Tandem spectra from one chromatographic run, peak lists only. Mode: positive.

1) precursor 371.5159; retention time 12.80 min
top (>70%): 247.9322,297.9967,307.9882 | high (30-70%): 155.0110,270.9717,320.9913,331.9572

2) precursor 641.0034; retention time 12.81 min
top (>70%): 602.0242 | mid (10-30%): 603.0224 | low (<10%): 199.9091,215.9202,232.9319,252.9044,310.9805,318.9988,375.8589,417.9685,435.7863,455.9843,464.7849,540.0101,542.0215,582.0078,583.0098,601.9468,602.7163,604.0214,622.0390,631.0187,637.9926,641.0045

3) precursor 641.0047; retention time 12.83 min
top (>70%): 602.0243 | mid (10-30%): 603.0249 | low (<10%): 380.9001,395.9613,455.9872,476.0044,517.9883,538.0112,540.0060,562.0092,581.9849,582.0294,582.1722,582.9796,604.0218,619.8978,622.0275,637.9814

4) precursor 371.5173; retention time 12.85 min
top (>70%): 247.9340 | high (30-70%): 118.9827,207.9513,245.9365,271.9322,313.9363,331.9605,355.9591 | mid (10-30%): 100.9734,229.9225,243.9296,309.9581,338.9503,353.9737

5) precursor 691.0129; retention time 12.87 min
top (>70%): 602.0233 | high (30-70%): 540.0092 | mid (10-30%): 477.9894,519.9979,582.0248,603.0314,622.0298,638.9872,649.0049 | low (<10%): 270.0008,290.9279,291.9472,331.9572,406.8502,415.9647,456.0092,457.9796,458.9931,479.0261,499.9887,518.0028,539.9609,541.0146,549.4653,583.0172,604.0546,619.9460,623.0210,629.8989,639.9901,649.8450,649.9447,649.9992,653.9406,675.9696,677.9523

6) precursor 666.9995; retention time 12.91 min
top (>70%): 622.0292 | mid (10-30%): 540.0110,602.0238 | low (<10%): 437.9726,538.0035,540.0794,552.0656,586.7183,601.9642,602.3613,621.9637,623.0339,624.0279,628.9695,630.0731,638.9940,649.4909

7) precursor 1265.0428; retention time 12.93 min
top (>70%): 644.0075 | high (30-70%): 622.0312 | mid (10-30%): 646.0135 | low (<10%): 277.1012,465.7693,595.8997,606.7455,636.6119,777.9199,849.2930,852.2232,913.1628,915.4645,1139.6104

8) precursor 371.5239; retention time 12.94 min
top (>70%): 199.1469,241.9934,247.9291,280.9741 | high (30-70%): 136.9935,195.0653,305.9342,338.0081

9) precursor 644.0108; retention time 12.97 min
top (>70%): 602.0239 | high (30-70%): 644.0097 | mid (10-30%): 455.9966,538.0143,582.0142,637.9745 | low (<10%): 164.9795,167.0178,168.0031,206.9668,288.9208,289.9682,311.8448,393.9638,416.9828,423.0937,434.5270,459.9843,469.2261,475.9941,504.6638,518.0045,519.0256,521.9861,539.9412,540.0059,562.0040,562.9927,579.9561,583.0809,603.0289,604.0477,617.9655,638.9832,639.9932,640.9977

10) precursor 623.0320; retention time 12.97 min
top (>70%): 540.0052,623.0318 | high (30-70%): 477.9893,558.0167 | mid (10-30%): 331.9531,393.9697,413.9765,415.9724,455.9866,475.9942,541.0097 | low (<10%): 269.9375,289.9426,291.9377,351.9593,353.9560,373.9636,395.9652,457.9837,478.9869,559.0192

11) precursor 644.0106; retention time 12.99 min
top (>70%): 602.0190,644.0073 | mid (10-30%): 540.0075,582.0183,603.0265 | low (<10%): 131.9516,204.9792,207.9677,210.9140,302.0017,309.9484,340.0009,352.9433,393.2480,393.9692,453.9854,459.7146,468.0623,510.1442,518.0060,519.9366,540.9970,541.9694,542.0129,563.0082,581.9776,583.0042,584.0461,617.9659,622.0358,631.0163,637.9792,638.9799,639.9589,641.0295

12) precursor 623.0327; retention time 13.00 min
top (>70%): 540.0058,623.0314 | high (30-70%): 477.9888,558.0169 | mid (10-30%): 331.9524,393.9698,413.9761,415.9724,455.9878,475.9931,541.0090 | low (<10%): 287.9467,289.9429,290.9256,351.9600,353.9567,373.9604,457.9821,478.9904

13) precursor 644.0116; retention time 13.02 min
top (>70%): 602.0269 | high (30-70%): 644.0131 | mid (10-30%): 435.9829,455.9931,518.0092,562.0069,582.0259,637.9713 | low (<10%): 177.0751,184.9561,208.9642,227.9636,232.9205,244.9335,259.0861,270.9320,300.9872,310.9900,371.9602,373.9566,393.9727,397.8513,398.9692,454.0151,499.9965,538.0120,542.0085,583.0185,603.0360,620.9767,639.9667

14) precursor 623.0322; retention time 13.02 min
top (>70%): 540.0071,623.0320 | high (30-70%): 477.9888,558.0178 | mid (10-30%): 331.9541,393.9702,413.9759,415.9723,455.9887,475.9931,541.0078 | low (<10%): 269.9369,287.9479,289.9438,290.9279,291.9381,333.9481,351.9594,353.9571,395.9681,457.9843,478.9873

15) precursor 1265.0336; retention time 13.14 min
top (>70%): 644.0078 | mid (10-30%): 622.0385,645.0162 | low (<10%): 568.0451,644.6448,665.0480,855.5589,886.2897,1012.8746,1114.9104

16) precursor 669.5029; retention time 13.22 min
top (>70%): 622.0277 | mid (10-30%): 540.0035,602.0287,623.0312 | low (<10%): 252.8763,477.9852,517.1030,603.0222,624.0581,640.3928,640.9984,648.5099

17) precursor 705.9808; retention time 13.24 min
top (>70%): 644.0123 | high (30-70%): 602.0187,705.9802 | mid (10-30%): 582.0201,603.0206,645.0181 | low (<10%): 337.1976,458.9924,472.3077,478.7821,535.0714,558.9933,573.9431,622.0294,623.0243,637.9596,640.9883,644.0904,677.9754,685.9697

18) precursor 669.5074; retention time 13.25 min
top (>70%): 622.0306 | mid (10-30%): 540.0178,602.0210,623.0342 | low (<10%): 204.9779,224.8320,330.9959,359.0089,393.9659,415.9756,519.9995,603.0267,622.4128,624.0698,628.9832,648.9893

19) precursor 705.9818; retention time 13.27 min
top (>70%): 644.0164 | high (30-70%): 602.0322,705.9883 | mid (10-30%): 582.0100,645.0242 | low (<10%): 210.0327,263.9406,333.9221,517.9990,521.9915,540.0034,581.9584,593.9551,601.9725,622.0300,667.9876,704.0144

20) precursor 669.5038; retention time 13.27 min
top (>70%): 622.0327 | mid (10-30%): 539.9981,602.0121,641.0058 | low (<10%): 134.9725,341.2323,344.9161,519.9920,535.9642,541.0039,581.9961,603.0435,621.9644,623.0301,624.0246,627.9749,641.5068,659.9860

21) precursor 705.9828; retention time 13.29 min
top (>70%): 644.0106 | high (30-70%): 602.0262,705.9766 | mid (10-30%): 582.0186,645.0098 | low (<10%): 152.9776,160.9843,435.9768,459.7303,496.8664,538.0113,540.0089,542.0041,603.0403,622.0255,638.0008,659.9909,667.9990,686.9819

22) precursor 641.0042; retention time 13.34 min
top (>70%): 602.0217 | mid (10-30%): 603.0269 | low (<10%): 95.0703,120.9813,190.9599,337.2112,338.9993,435.9796,493.4795,538.0105,539.9997,540.0468,541.3534,541.9898,542.0228,557.9453,560.9980,562.0106,582.0106,637.9666,641.0013

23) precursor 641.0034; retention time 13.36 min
top (>70%): 602.0234 | mid (10-30%): 603.0260 | low (<10%): 247.0217,248.9084,355.2167,378.8870,455.9389,455.9870,507.9211,518.0027,539.9920,540.0402,602.2602,619.9570,622.0485,623.0345,631.0123,635.2159,637.9747,640.9982

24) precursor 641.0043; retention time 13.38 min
top (>70%): 602.0239 | high (30-70%): 603.0338 | mid (10-30%): 540.0071,641.0020 | low (<10%): 168.0098,269.9456,355.2409,356.2533,393.9589,562.0242,582.0255,584.9080,601.2012,622.0226

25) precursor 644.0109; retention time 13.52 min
top (>70%): 644.0079 | high (30-70%): 602.0237 | mid (10-30%): 517.9961,540.0052,562.0023,582.0056,603.0336,604.0292,617.9720 | low (<10%): 236.0208,268.9235,287.9554,292.1924,299.9265,306.9887,310.9993,331.9451,334.9230,337.1994,393.9702,414.9534,448.2147,455.9945,477.9977,519.0152,582.2018,618.9581,619.9675,637.9636,640.9799

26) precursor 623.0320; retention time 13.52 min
top (>70%): 540.0053,623.0323 | high (30-70%): 477.9901,558.0169 | mid (10-30%): 331.9540,393.9697,413.9769,415.9722,455.9866,475.9941,541.0092 | low (<10%): 269.9380,289.9439,290.9258,291.9377,329.9561,351.9592,353.9549,373.9651,395.9679,457.9828,478.9849

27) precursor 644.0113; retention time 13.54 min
top (>70%): 602.0209,644.0198 | mid (10-30%): 393.9720,518.0126,582.0340,583.0259,603.0292 | low (<10%): 188.0130,225.9587,290.9766,309.9228,364.9305,373.9630,400.9572,425.1837,480.0190,540.0045,543.7987,582.9937,623.0778,635.9661,639.9694,641.0283

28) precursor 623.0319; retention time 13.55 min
top (>70%): 540.0061,623.0323 | high (30-70%): 477.9892,558.0164 | mid (10-30%): 331.9534,393.9708,413.9762,415.9731,455.9869,475.9930,541.0097 | low (<10%): 289.9428,290.9320,291.9382,329.9579,333.9484,351.9601,353.9532,373.9625,457.9815,478.9855,559.0209

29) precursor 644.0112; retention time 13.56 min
top (>70%): 602.0259,644.0157 | mid (10-30%): 517.9978,582.0055,603.0284 | low (<10%): 203.1436,206.0777,212.9113,267.9373,278.9984,309.9510,337.2021,353.0177,371.9661,393.9584,413.9684,455.9996,475.9895,521.9730,542.0151,551.9701,562.0020,599.9380,601.9319,604.0366,617.9872

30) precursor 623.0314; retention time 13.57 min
top (>70%): 540.0056,623.0309 | high (30-70%): 477.9891 | mid (10-30%): 331.9534,393.9696,413.9767,415.9715,455.9852,475.9926,541.0090,558.0161 | low (<10%): 269.9366,289.9427,351.9602,353.9550,373.9641,457.9842,478.9889,559.0196

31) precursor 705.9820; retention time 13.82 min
top (>70%): 644.0107 | high (30-70%): 602.0256,705.9736 | mid (10-30%): 685.9724 | low (<10%): 164.9279,177.0009,350.9464,387.9856,455.9747,521.0009,531.7462,581.9980,603.0225,622.0179,639.7628,645.0369,648.9827,686.0193,703.9876

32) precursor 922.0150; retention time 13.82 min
top (>70%): 922.0119 | mid (10-30%): 622.0222 | low (<10%): 226.9132,247.0870,250.9362,491.2059,565.9676,644.0153,685.1084,705.9550

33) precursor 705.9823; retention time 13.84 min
top (>70%): 644.0092 | high (30-70%): 602.0162,705.9853 | mid (10-30%): 582.0266,622.0312,645.0204 | low (<10%): 125.9918,205.0080,208.0495,353.0213,372.9571,490.8228,495.9939,496.9026,562.0015,584.0053,589.1700,597.9707,603.0236,641.0037,646.0658,683.9743

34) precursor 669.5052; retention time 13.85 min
top (>70%): 622.0295 | high (30-70%): 602.0145 | mid (10-30%): 477.9791,623.0363 | low (<10%): 231.1024,415.9639,440.0253,441.8724,492.8018,582.0144,621.9485,638.9088,649.9841,659.0089

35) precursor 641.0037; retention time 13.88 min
top (>70%): 602.0239 | mid (10-30%): 582.0134,603.0275,641.0009 | low (<10%): 212.9151,266.9878,325.1340,352.9676,455.9882,477.0840,498.0210,512.1846,518.0034,540.0019,540.7973,566.9525,602.9802,604.4348,622.0380

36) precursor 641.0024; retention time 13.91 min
top (>70%): 602.0220 | mid (10-30%): 540.0114,582.0128,603.0277,637.9716 | low (<10%): 120.9803,248.9767,254.9904,269.9317,312.8696,330.9893,379.1048,442.0880,455.9926,538.1691,562.0046,601.9338,619.9573

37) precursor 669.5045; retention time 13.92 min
top (>70%): 622.0269 | high (30-70%): 602.0224 | mid (10-30%): 540.0141,582.0161,623.0374 | low (<10%): 283.0389,311.9366,356.8496,457.9883,479.8746,624.0324,639.0328

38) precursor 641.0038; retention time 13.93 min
top (>70%): 602.0233 | mid (10-30%): 603.0236 | low (<10%): 233.0739,288.9309,290.9779,337.2280,357.0051,455.9895,518.0092,538.0106,540.0149,582.0127,604.0220,622.0176,641.0048

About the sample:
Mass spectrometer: maXis
Method: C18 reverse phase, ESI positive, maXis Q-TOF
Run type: blank
Title: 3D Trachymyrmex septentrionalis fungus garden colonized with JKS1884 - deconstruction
